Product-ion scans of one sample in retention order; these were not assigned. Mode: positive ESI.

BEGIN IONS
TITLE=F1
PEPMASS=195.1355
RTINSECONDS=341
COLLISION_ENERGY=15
192.082 100
178.999 76
178.079 49
170.914 62
165.073 43
165.066 57
163.062 51
162.016 41
154.073 43
140.060 54
124.010 49
124.005 51
115.966 38
115.056 42
113.940 53
108.057 46
107.047 68
END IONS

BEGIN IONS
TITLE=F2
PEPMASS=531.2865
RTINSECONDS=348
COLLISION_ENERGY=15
514.335 5
466.066 10
400.071 4
377.139 5
363.142 4
359.117 10
357.132 7
355.144 4
344.116 6
336.090 4
329.064 5
319.138 4
319.110 6
319.101 4
318.133 9
318.107 10
317.125 10
316.121 100
262.141 5
258.116 7
148.991 14
134.094 4
124.009 11
END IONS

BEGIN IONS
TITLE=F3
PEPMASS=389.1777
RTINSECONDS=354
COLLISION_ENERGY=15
389.180 13
214.151 17
213.146 100
END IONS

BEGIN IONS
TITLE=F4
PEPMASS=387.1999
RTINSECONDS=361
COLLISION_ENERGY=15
359.167 37
341.115 39
320.661 100
303.089 43
286.786 48
256.934 54
255.136 63
241.160 70
235.155 36
213.144 36
197.111 67
195.119 37
187.148 45
186.023 40
175.113 37
175.027 43
169.940 39
168.096 39
164.040 39
162.095 94
155.088 40
148.053 46
146.104 52
133.101 42
120.082 43
109.103 57
105.070 58
103.054 37
END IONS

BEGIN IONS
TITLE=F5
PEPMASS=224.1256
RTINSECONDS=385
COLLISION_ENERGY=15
196.973 40
189.024 40
184.126 49
183.092 34
183.027 39
179.090 100
177.068 31
176.043 37
162.939 37
160.115 34
158.077 29
157.075 49
153.071 31
151.910 37
138.971 34
138.055 70
136.986 41
135.082 34
133.048 50
132.996 34
124.078 29
122.058 53
120.056 39
117.070 86
116.063 29
115.058 47
107.049 74
105.068 29
END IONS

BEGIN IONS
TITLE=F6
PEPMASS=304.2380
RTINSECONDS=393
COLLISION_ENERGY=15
247.180 5
201.054 4
183.121 5
182.117 58
180.104 7
165.112 6
164.107 20
124.075 5
124.049 7
123.044 24
122.097 100
108.080 7
107.074 12
END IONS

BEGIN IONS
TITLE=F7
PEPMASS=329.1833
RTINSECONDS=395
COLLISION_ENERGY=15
329.184 100
310.240 5
309.952 2
306.681 2
302.179 2
292.248 1
284.198 1
267.212 2
264.842 1
244.213 1
218.081 2
204.100 3
202.768 1
192.018 4
178.127 3
173.084 2
169.067 1
165.030 2
156.094 2
148.074 4
147.823 2
145.103 2
135.080 1
131.047 1
115.965 2
114.873 3
105.071 2
101.925 1
END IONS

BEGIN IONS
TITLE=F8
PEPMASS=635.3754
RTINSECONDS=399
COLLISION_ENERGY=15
609.072 31
598.311 30
576.206 30
537.210 38
518.231 36
514.268 31
511.928 29
493.217 28
490.135 32
476.738 38
462.271 32
461.327 100
459.329 31
440.220 28
403.210 30
370.117 28
363.879 60
329.277 32
329.146 29
317.124 34
315.166 34
301.102 28
294.192 28
268.992 44
263.089 85
178.169 26
159.118 32
108.080 32
END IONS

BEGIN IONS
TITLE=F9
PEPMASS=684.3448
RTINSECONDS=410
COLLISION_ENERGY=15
603.990 49
570.271 59
509.319 51
509.258 47
505.208 49
476.342 41
447.244 42
429.207 100
414.960 39
378.268 50
359.148 59
355.174 59
346.396 58
344.133 43
339.420 46
339.105 51
326.963 41
314.988 42
277.036 42
275.080 47
272.096 38
231.105 42
217.974 38
215.965 41
205.052 38
194.085 38
177.980 41
151.148 50
END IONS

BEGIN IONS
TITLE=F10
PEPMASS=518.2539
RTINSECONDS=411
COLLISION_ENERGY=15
504.268 14
500.294 15
441.203 14
346.172 25
345.246 32
345.236 49
345.165 73
344.188 25
344.122 35
343.226 13
343.210 23
343.194 45
343.186 100
343.145 18
342.264 24
342.199 22
327.172 23
309.142 18
299.175 13
293.052 16
283.187 19
229.937 19
191.057 19
185.012 13
157.051 16
153.128 14
138.092 13
112.074 15
END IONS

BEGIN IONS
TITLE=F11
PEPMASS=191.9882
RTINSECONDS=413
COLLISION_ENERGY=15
189.073 49
175.110 35
174.059 65
165.070 37
161.069 31
153.024 43
139.054 100
138.068 37
136.050 41
135.042 47
133.104 29
106.066 29
END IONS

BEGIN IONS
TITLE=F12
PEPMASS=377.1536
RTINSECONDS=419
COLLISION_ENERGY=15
337.252 50
336.186 55
333.211 88
332.218 48
291.107 55
281.235 47
277.113 65
273.216 37
273.189 52
268.165 47
253.067 45
249.115 47
238.044 53
225.169 67
225.013 43
209.132 42
209.116 52
207.212 100
206.107 38
204.182 48
202.104 48
185.097 68
183.116 37
165.019 43
145.102 48
129.070 45
121.101 47
105.089 48
END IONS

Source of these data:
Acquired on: Waters SYNAPT G2-S
